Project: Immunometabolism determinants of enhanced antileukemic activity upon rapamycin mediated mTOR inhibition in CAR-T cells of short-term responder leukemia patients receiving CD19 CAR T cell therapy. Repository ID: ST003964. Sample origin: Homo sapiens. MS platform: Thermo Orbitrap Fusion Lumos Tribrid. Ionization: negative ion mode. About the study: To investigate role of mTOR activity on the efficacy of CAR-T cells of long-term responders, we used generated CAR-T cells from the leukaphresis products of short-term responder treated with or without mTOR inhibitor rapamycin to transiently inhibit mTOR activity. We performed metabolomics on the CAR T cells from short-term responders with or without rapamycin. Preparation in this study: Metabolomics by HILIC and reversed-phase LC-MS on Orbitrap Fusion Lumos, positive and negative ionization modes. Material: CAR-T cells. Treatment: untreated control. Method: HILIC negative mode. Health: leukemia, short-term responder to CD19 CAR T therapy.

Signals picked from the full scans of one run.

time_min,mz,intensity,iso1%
12.60,88.0405,7.3e4,-
12.60,321.0875,4.2e4,-
12.61,420.0219,2.0e5,11
12.61,534.8054,6.3e4,-
12.61,159.9654,6.2e4,-
12.61,230.0072,5.0e4,-
12.61,316.9098,4.4e4,-
12.63,103.0038,1.5e5,-
12.63,630.8189,5.5e4,-
12.63,285.0730,4.8e4,-
12.64,117.0194,2.6e5,-
12.64,212.9711,1.2e5,-
12.64,303.0836,9.9e4,-
12.64,225.0994,4.3e4,-
12.65,88.9881,2.2e5,-
12.65,526.8250,7.8e4,-
12.65,482.0100,6.2e4,-
12.65,131.0350,6.1e4,-
12.65,312.8600,5.5e4,-
12.65,444.8200,5.4e4,-
12.65,442.0037,4.4e4,-
12.66,96.9733,2.9e5,-
12.66,96.9732,2.4e5,-
12.66,289.0679,2.1e5,9
12.66,460.0281,1.4e5,15
12.66,194.9571,9.0e4,-
12.66,394.8465,8.8e4,-
12.66,387.0451,5.6e4,-
12.66,158.0096,5.2e4,-
12.66,432.8570,4.9e4,-
12.67,155.0018,5.5e5,-
12.67,116.9286,2.2e5,-
12.67,271.0573,1.4e5,-
12.67,356.8619,6.2e4,-
12.67,352.8905,4.9e4,-
12.68,236.9028,5.4e5,-
12.68,114.0277,3.5e5,-
12.68,173.0092,2.2e5,-
12.68,191.0103,1.9e5,-
12.68,532.8416,1.7e5,-
12.68,166.9752,1.4e5,-
12.68,356.9997,1.3e5,-
12.68,195.0364,1.0e5,-
12.68,256.9101,6.4e4,-
12.68,177.0343,5.1e4,-
12.68,760.0807,4.7e4,-
12.69,259.0225,4.6e5,9
12.69,434.8646,2.7e5,-
12.69,113.0214,2.6e5,-
12.69,314.8804,2.3e5,-
12.69,101.0244,2.1e5,-
12.69,540.0544,1.9e5,16
12.69,191.0096,1.6e5,-
12.69,428.8476,1.2e5,-
12.69,662.1029,9.4e4,26
12.69,195.0342,8.8e4,-
12.69,255.9130,8.8e4,-
12.69,339.2001,6.9e4,-
12.69,243.8636,6.1e4,-
12.69,296.8696,5.4e4,-
12.69,158.9392,5.1e4,-
12.69,297.1531,5.0e4,-
12.71,116.9286,2.2e5,-
12.71,121.0296,2.1e5,-
12.71,318.8770,1.0e5,-
12.71,274.1046,7.0e4,-
12.71,175.9466,6.1e4,-
12.71,120.0384,5.4e4,-
12.71,125.9000,4.2e4,-
12.72,154.9752,5.3e5,-
12.72,336.8876,5.0e5,-
12.72,85.0044,1.9e5,-
12.72,179.0382,1.1e5,-
12.72,123.9021,1.1e5,-
12.72,96.9755,1.0e5,-
12.72,252.9521,8.9e4,-
12.72,325.0349,7.2e4,-
12.72,232.9025,5.8e4,-
12.72,132.9464,5.1e4,-
12.72,191.0359,4.8e4,-
12.73,456.8467,8.7e4,-
12.73,450.8301,7.9e4,-
12.73,131.0350,7.4e4,-
12.73,276.8953,6.9e4,-
12.73,554.8235,4.9e4,-
12.76,131.0826,2.0e5,-
12.76,302.5338,9.8e4,21
12.76,628.0573,5.3e4,-
12.76,290.9679,5.2e4,-
12.76,218.0307,4.3e4,-
12.79,586.9948,5.6e4,-
12.79,565.0130,4.4e4,-
12.80,289.0332,3.1e5,9
12.80,132.0303,3.0e5,-
12.81,265.9290,8.8e4,-
12.81,445.0536,6.9e4,-
12.81,467.0355,1.3e5,-
12.81,234.9138,1.1e5,-
12.81,252.9244,1.1e5,-
12.81,255.1076,7.3e4,-
12.81,246.9502,7.2e4,-
12.81,489.0175,6.4e4,-
12.81,369.0585,6.0e4,-
12.81,304.0788,5.0e4,-
12.82,271.0815,2.0e5,-
12.82,198.9833,2.0e5,-
12.82,88.9881,1.8e5,-
12.82,293.0635,1.7e5,-
12.82,98.9719,1.5e5,-
12.82,613.1413,7.6e4,21
12.82,112.9373,7.5e4,-
12.82,236.0236,4.3e4,-
12.83,116.9286,2.5e5,-
12.83,184.9858,1.1e5,-
12.83,391.0407,9.4e4,-
12.83,204.0149,5.7e4,-
12.83,237.0916,4.9e4,-
12.84,320.0626,4.7e5,13
12.84,302.0519,2.8e5,12
12.84,131.0826,2.7e5,-
12.84,337.0827,1.3e5,-
12.84,240.0515,7.5e4,-
12.84,131.0350,6.6e4,-
12.85,196.9760,3.7e5,5
12.85,145.0983,2.4e5,-
12.85,85.0044,2.2e5,-
12.85,96.9754,6.7e4,-
12.85,189.0520,6.6e4,-
12.86,97.9594,1.2e5,-
12.87,98.9643,1.6e5,-
12.88,131.0827,2.7e5,7
12.89,216.9095,5.5e5,-
12.89,174.9375,5.0e5,-
12.89,196.9232,4.1e5,-
12.89,254.9039,2.2e5,-
12.89,121.0296,2.1e5,-
12.89,196.9322,1.3e5,-
12.89,288.9871,1.2e5,-
12.89,418.0301,1.0e5,15
12.89,336.8683,8.4e4,-
12.89,293.0124,7.9e4,-
12.89,399.0831,6.0e4,-
12.89,176.9170,5.7e4,-
12.89,252.9426,5.5e4,-
12.89,218.9052,5.5e4,-
12.89,195.9268,5.4e4,-
12.89,369.0391,4.7e4,-
12.90,115.0401,2.3e5,-
12.90,314.8960,2.0e5,-
12.90,97.9594,2.0e5,-
12.90,79.9574,1.9e5,-
12.90,336.8779,1.5e5,-
12.90,265.9195,1.2e5,-
12.90,238.9009,9.0e4,-
12.90,272.9145,6.5e4,-
12.90,587.0308,6.0e4,-
12.90,275.0886,5.9e4,-
12.90,178.9633,5.4e4,-
12.90,292.9049,4.4e4,-
12.91,212.9806,7.7e4,-
12.91,200.9448,4.4e4,-
12.94,98.9739,7.5e4,-
12.95,354.0615,2.3e5,13
12.95,113.0214,1.9e5,-
12.95,261.0729,4.6e4,-
12.96,96.9758,1.1e5,-
12.96,195.0364,6.2e4,-
12.97,210.0286,6.7e4,-
12.98,155.0018,5.4e5,-
12.99,254.9133,4.0e5,-
12.99,434.8643,1.2e5,-
13.00,338.0665,4.1e5,12
13.00,236.9028,1.0e5,-
13.00,450.8296,7.5e4,-
13.00,299.9580,4.5e4,-
13.01,114.0277,2.9e5,-
13.01,229.0466,5.2e4,-
13.01,314.8803,4.5e4,-
13.01,428.8475,4.5e4,-
13.01,247.0573,9.3e4,-
13.01,318.8769,7.6e4,-
13.02,336.8876,3.9e5,-
13.02,116.9286,2.3e5,-
13.02,113.0214,2.1e5,-
13.02,231.9785,1.3e5,-
13.02,265.9289,9.1e4,-
13.02,456.8464,8.3e4,-
13.02,212.9105,6.7e4,-
13.02,346.8429,5.4e4,-
13.03,155.0018,5.4e5,-
13.03,246.9502,6.8e4,-
13.05,115.0037,2.4e5,-
13.05,113.0214,2.1e5,-
13.05,330.8700,1.3e5,-
13.06,127.0013,1.2e5,-
13.06,298.9317,1.1e5,-
13.07,96.9757,1.5e5,-
13.09,198.9833,2.0e5,-
13.12,239.0167,2.1e5,5
13.12,252.9244,1.7e5,-
